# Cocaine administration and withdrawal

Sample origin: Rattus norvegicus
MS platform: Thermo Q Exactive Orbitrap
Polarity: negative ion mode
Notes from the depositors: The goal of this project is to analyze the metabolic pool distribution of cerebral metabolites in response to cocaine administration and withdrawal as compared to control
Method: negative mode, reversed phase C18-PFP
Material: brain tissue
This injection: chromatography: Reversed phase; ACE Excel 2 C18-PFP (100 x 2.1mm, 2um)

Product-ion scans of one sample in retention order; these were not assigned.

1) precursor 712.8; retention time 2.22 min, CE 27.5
mz,intensity
354.0,5
356.1,100
601.4,2
615.3,2
668.1,2
695.1,9
703.8,11
704.6,7

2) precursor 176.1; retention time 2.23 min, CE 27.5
mz,intensity
87.1,1
131.0,1
132.1,1
133.1,1
135.1,1
148.0,10
149.1,2
157.1,2
159.1,1
176.0,100

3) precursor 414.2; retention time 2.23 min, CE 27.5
mz,intensity
190.0,5
341.1,4
396.4,30
397.0,100
398.1,12

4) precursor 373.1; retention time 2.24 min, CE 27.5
mz,intensity
148.9,100
205.0,2
206.0,4
223.0,65
285.2,2
354.6,3
355.4,10
356.1,32

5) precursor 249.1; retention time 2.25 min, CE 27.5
mz,intensity
74.0,3
113.0,4
130.9,100
174.1,9
205.1,3

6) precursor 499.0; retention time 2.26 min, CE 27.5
mz,intensity
249.1,100

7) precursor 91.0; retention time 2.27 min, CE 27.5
mz,intensity
59.0,6
60.9,1
71.0,10
89.0,5
91.0,100

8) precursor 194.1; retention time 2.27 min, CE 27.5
mz,intensity
122.1,6
123.0,78
134.9,17
152.1,2
194.1,100

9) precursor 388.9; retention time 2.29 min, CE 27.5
mz,intensity
194.1,100

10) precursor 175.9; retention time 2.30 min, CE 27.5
mz,intensity
112.9,1
115.1,1
116.9,2
120.0,2
128.9,1
129.9,1
131.1,4
133.0,1
148.0,11
149.1,3
157.1,2
159.0,1
161.1,1
176.0,100

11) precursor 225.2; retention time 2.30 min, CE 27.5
mz,intensity
81.0,17
83.0,100
83.9,4
125.0,8
143.1,22
181.1,4
192.0,3
207.1,59
208.1,7
209.1,5

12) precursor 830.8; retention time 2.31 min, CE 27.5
mz,intensity
607.4,3
711.0,26
711.8,6
720.0,100
720.6,49
779.1,2
807.3,2

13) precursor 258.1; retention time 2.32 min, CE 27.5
mz,intensity
74.0,2
170.0,4
178.1,8
199.0,100
214.2,2
239.2,2
240.1,10

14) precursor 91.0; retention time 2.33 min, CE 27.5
mz,intensity
59.0,5
71.0,7
88.9,4
90.8,100

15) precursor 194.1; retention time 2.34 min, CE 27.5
mz,intensity
122.9,100
124.0,5
134.9,24
152.1,2
194.0,53

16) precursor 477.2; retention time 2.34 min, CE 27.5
mz,intensity
377.1,100
378.2,17

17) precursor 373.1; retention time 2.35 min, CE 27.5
mz,intensity
121.1,2
149.0,100
206.0,6
223.0,64
328.1,2
355.3,14
356.1,30

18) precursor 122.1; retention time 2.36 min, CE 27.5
mz,intensity
77.9,11
121.9,100

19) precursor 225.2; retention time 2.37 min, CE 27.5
mz,intensity
80.9,15
82.9,100
84.0,6
125.0,13
143.0,18
181.0,4
192.1,4
207.2,48
208.1,6
209.0,3

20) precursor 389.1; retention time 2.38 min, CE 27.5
mz,intensity
233.1,27
234.2,4
245.1,6
248.1,5
263.1,25
264.2,4
265.2,8
277.1,18
289.1,11
307.1,84
308.2,17
309.1,100
310.2,17
374.2,5

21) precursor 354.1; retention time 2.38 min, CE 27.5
mz,intensity
192.0,100

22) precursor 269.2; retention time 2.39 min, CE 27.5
mz,intensity
113.0,4
124.1,2
131.0,44
150.1,2
176.0,3
181.2,6
194.1,14
207.1,8
225.1,34
226.2,4
241.0,9
251.1,100
252.1,8
255.1,8

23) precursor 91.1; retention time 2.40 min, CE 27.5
mz,intensity
59.0,4
71.0,8
88.9,3
90.9,100

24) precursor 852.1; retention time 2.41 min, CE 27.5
mz,intensity
254.1,7
272.1,25
499.2,100
500.3,18
579.2,19
580.4,6
741.0,8
820.2,18
821.2,10
828.9,7
832.8,12
833.6,19
834.4,14
842.1,31

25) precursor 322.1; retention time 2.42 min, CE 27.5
mz,intensity
160.0,100
161.1,7

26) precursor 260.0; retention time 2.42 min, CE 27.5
mz,intensity
131.0,100
132.0,3
217.0,2

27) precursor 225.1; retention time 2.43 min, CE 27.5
mz,intensity
80.9,3
82.9,21
125.1,2
143.0,4
192.0,100
193.0,15
207.1,11

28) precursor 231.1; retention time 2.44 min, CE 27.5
mz,intensity
74.0,80
155.9,100
157.0,9
187.1,6
188.1,12
211.9,2
213.0,2

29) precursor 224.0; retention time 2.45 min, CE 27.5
mz,intensity
83.0,3
192.0,100

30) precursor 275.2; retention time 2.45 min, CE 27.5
mz,intensity
109.0,11
126.9,100
127.9,5
147.0,10
230.0,12
231.2,16

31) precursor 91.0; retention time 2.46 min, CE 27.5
mz,intensity
59.1,5
71.0,6
88.9,4
90.9,100

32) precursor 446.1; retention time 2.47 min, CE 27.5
mz,intensity
334.1,7
364.1,15
365.3,4
366.2,100
367.2,18

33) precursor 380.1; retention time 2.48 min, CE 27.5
mz,intensity
363.1,100
364.2,6

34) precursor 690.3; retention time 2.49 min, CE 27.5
mz,intensity
254.1,2
272.0,11
497.1,5
498.1,3
499.2,100
500.1,17
672.1,2

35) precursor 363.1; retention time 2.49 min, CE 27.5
mz,intensity
265.1,46
266.1,6
319.1,100
320.1,15

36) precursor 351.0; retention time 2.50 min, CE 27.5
mz,intensity
263.1,24
277.2,11
279.0,2
289.0,14
307.0,100
308.1,15
333.1,16
334.0,5

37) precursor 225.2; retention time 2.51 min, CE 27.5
mz,intensity
80.9,15
83.0,100
83.9,3
125.0,7
143.1,29
152.1,2
167.1,2
181.0,3
192.1,7
207.1,56
208.1,5
209.1,6

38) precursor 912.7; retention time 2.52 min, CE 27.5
mz,intensity
792.4,8
793.1,11
801.6,100
802.4,16

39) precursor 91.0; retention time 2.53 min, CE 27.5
mz,intensity
59.0,6
70.9,9
88.9,4
91.0,100

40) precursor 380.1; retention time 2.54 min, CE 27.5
mz,intensity
335.1,3
363.0,100
364.1,9

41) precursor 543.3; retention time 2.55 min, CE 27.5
mz,intensity
338.0,34
339.1,8
352.0,4
355.1,40
356.1,8
396.9,42
398.1,5
414.1,100
415.2,7
484.3,28
485.1,7
524.1,10
525.2,57
526.2,20

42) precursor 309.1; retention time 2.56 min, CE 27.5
mz,intensity
265.1,100
266.0,7

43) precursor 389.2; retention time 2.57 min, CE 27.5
mz,intensity
161.9,11
191.0,7
195.1,100
196.0,8
233.1,23
248.2,7
263.0,52
264.1,9
265.1,29
277.0,8
302.1,32
309.1,42
310.1,15
374.2,10

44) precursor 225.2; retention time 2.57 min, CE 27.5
mz,intensity
81.0,15
82.9,100
84.1,2
124.9,10
143.1,22
191.9,2
207.0,60
208.1,4
209.1,8

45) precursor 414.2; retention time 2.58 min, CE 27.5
mz,intensity
190.0,15
192.1,3
293.1,4
334.2,3
341.1,47
342.2,4
353.1,22
354.1,5
355.1,5
370.1,4
378.1,3
396.3,28
397.1,100
398.1,7

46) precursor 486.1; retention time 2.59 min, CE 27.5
mz,intensity
148.1,3
190.0,5
192.0,52
249.1,10
251.2,7
295.1,100
332.2,2
376.0,19
441.2,3
442.1,8
468.1,8
469.3,3

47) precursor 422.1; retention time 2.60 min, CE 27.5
mz,intensity
334.1,5
378.0,38
379.1,2
404.9,100
406.1,5

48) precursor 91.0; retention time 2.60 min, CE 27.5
mz,intensity
59.0,6
71.0,9
89.0,3
90.9,100

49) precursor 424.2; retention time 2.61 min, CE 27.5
mz,intensity
379.1,11
380.1,3
406.0,29
407.0,100
408.1,7

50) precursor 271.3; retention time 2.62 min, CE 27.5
mz,intensity
113.0,4
131.1,100
132.0,4
183.2,29
196.0,59
209.1,7
213.3,4
226.2,7
227.1,44
228.1,6
243.3,5
244.1,11
253.2,14
254.2,7

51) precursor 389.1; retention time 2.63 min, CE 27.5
mz,intensity
195.0,3
230.1,3
231.2,4
233.2,3
245.1,6
248.0,7
263.1,32
264.1,5
289.1,16
292.1,4
307.1,100
308.1,15
309.2,5

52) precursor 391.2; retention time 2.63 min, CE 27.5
mz,intensity
231.1,4
234.1,3
246.1,6
249.1,6
263.1,13
264.1,32
265.1,5
271.1,5
289.1,5
290.1,16
307.1,35
308.1,100
309.2,16
310.1,6

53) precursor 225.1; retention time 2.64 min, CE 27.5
mz,intensity
81.0,17
82.9,100
83.9,3
125.1,8
143.0,27
181.0,3
192.0,3
207.1,62
208.1,5
209.2,7

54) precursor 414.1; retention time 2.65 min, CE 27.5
mz,intensity
282.1,3
337.4,3
338.1,35
341.0,4
353.1,2
355.1,100
396.2,8
397.1,15

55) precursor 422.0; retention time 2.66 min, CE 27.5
mz,intensity
334.1,7
378.0,33
405.0,100

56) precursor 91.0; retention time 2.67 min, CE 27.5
mz,intensity
59.0,6
70.8,7
89.0,4
91.0,100

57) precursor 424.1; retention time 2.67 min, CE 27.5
mz,intensity
379.0,16
380.1,3
405.4,2
406.1,39
407.0,100

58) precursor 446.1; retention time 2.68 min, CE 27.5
mz,intensity
285.1,4
334.1,8
355.1,3
364.2,7
366.1,56
367.1,17
401.0,16
402.1,31
403.1,13
427.1,3
428.1,24
429.1,100
430.1,26
436.4,3

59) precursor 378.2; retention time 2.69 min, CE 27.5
mz,intensity
333.2,3
334.1,100
335.1,16
359.1,3
361.1,64
362.1,13

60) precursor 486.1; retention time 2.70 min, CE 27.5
mz,intensity
190.0,3
192.0,33
251.2,7
261.1,5
295.0,35
355.1,5
383.1,100
384.2,8
400.3,4
427.1,56
441.3,3
442.1,24
444.1,7
468.1,17

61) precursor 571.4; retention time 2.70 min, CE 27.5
mz,intensity
409.3,55
410.3,7
451.2,77
452.4,15
481.3,100
482.3,25
493.3,4
511.2,15
512.5,6
523.2,4
535.3,4
553.3,22
554.4,10
561.5,3

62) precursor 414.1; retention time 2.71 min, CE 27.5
mz,intensity
282.1,3
337.3,2
338.1,33
355.1,100
396.1,5
397.1,3

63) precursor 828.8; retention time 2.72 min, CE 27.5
mz,intensity
294.0,6
338.2,38
355.1,12
414.1,100

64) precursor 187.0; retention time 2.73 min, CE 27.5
mz,intensity
79.9,26
80.9,21
107.0,46
108.1,2
143.0,2
169.1,2
186.9,100

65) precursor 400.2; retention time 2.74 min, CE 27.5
mz,intensity
190.1,9
192.0,42
207.0,17
383.0,100

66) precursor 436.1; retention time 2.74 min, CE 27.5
mz,intensity
245.1,2
360.0,37
361.1,7
377.0,100
378.0,15
418.2,2
419.0,15
420.1,2

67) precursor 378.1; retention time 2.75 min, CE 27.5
mz,intensity
334.1,100
335.2,4
361.0,79
362.1,3

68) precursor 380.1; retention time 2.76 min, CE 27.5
mz,intensity
335.1,15
336.1,3
362.0,12
363.0,100
364.1,15

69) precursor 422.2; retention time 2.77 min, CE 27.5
mz,intensity
378.0,10
405.0,100
406.2,14

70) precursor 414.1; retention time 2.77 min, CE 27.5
mz,intensity
282.1,3
338.1,33
355.1,100
396.1,7
397.0,5

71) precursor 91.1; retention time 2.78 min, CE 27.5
mz,intensity
59.0,7
70.9,7
88.9,4
90.9,100

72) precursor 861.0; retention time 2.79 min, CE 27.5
mz,intensity
503.0,14
545.3,100
604.7,9
750.8,5
786.1,5
800.2,9
801.9,7
815.0,5
828.8,6
834.0,5
838.6,5
842.2,11
843.0,6
844.1,10

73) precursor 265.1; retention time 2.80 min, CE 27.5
mz,intensity
152.1,8
160.0,19
171.9,11
178.0,9
179.0,10
191.1,14
192.9,100
194.0,26
206.0,12
223.0,69
231.1,10
237.1,55
238.2,8
250.0,23

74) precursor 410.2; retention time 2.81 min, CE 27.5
mz,intensity
127.9,25
219.2,15
260.2,2
263.1,37
264.3,7
281.2,93
282.2,13
348.3,6
366.3,11
367.3,5
391.2,7
392.2,100
393.3,18

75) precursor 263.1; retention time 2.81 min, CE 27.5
mz,intensity
97.9,100
99.0,3
115.0,5
116.1,59
142.0,15
178.1,14
179.2,11
188.0,10
193.1,4
207.0,4
218.4,5
219.2,15
220.0,4
245.1,10

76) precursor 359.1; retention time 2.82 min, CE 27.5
mz,intensity
151.1,12
190.1,24
207.1,100
314.2,4
316.1,3
342.1,90

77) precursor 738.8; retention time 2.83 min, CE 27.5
mz,intensity
514.3,7
515.3,17
637.2,8
646.1,11
666.3,6
699.1,23
699.9,5
708.1,100
708.9,16
710.3,12
717.0,11
721.1,92
722.0,14
729.9,30

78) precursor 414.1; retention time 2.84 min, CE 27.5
mz,intensity
282.2,2
338.1,33
355.1,100
396.2,5
397.2,6

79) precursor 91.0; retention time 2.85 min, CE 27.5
mz,intensity
59.1,5
71.0,9
88.9,4
90.9,100

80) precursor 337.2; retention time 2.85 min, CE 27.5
mz,intensity
96.9,19
257.2,100
258.2,15
293.3,5
294.1,15
319.1,4
320.2,2

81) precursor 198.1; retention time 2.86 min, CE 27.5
mz,intensity
181.0,100

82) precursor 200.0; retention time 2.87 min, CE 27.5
mz,intensity
182.2,32
183.0,100

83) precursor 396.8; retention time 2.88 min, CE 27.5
mz,intensity
181.0,2
198.1,100

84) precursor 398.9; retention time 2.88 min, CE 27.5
mz,intensity
198.0,100
199.0,72
200.0,23

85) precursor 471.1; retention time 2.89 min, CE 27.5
mz,intensity
392.2,2
398.2,7
410.2,4
436.2,7
453.1,40
454.2,100

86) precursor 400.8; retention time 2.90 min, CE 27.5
mz,intensity
183.0,2
192.0,5
198.0,81
199.0,79
200.0,100
201.0,76
207.1,2
383.2,7

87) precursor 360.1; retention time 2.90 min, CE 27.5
mz,intensity
198.1,23
240.1,2
269.9,100
300.1,6
312.0,50
342.0,5

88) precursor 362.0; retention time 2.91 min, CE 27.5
mz,intensity
198.0,6
199.1,7
200.1,23
242.0,3
270.1,19
271.1,52
272.0,100
301.2,4
302.0,5
312.3,4
313.0,31
314.0,62
343.1,3
344.1,4

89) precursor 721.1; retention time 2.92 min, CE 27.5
mz,intensity
270.0,24
294.2,2
312.1,12
360.0,100

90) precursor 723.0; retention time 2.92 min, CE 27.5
mz,intensity
270.0,25
271.0,9
294.1,3
312.1,10
313.2,4
360.1,100
361.0,44
362.0,3

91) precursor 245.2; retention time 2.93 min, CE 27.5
mz,intensity
201.1,100
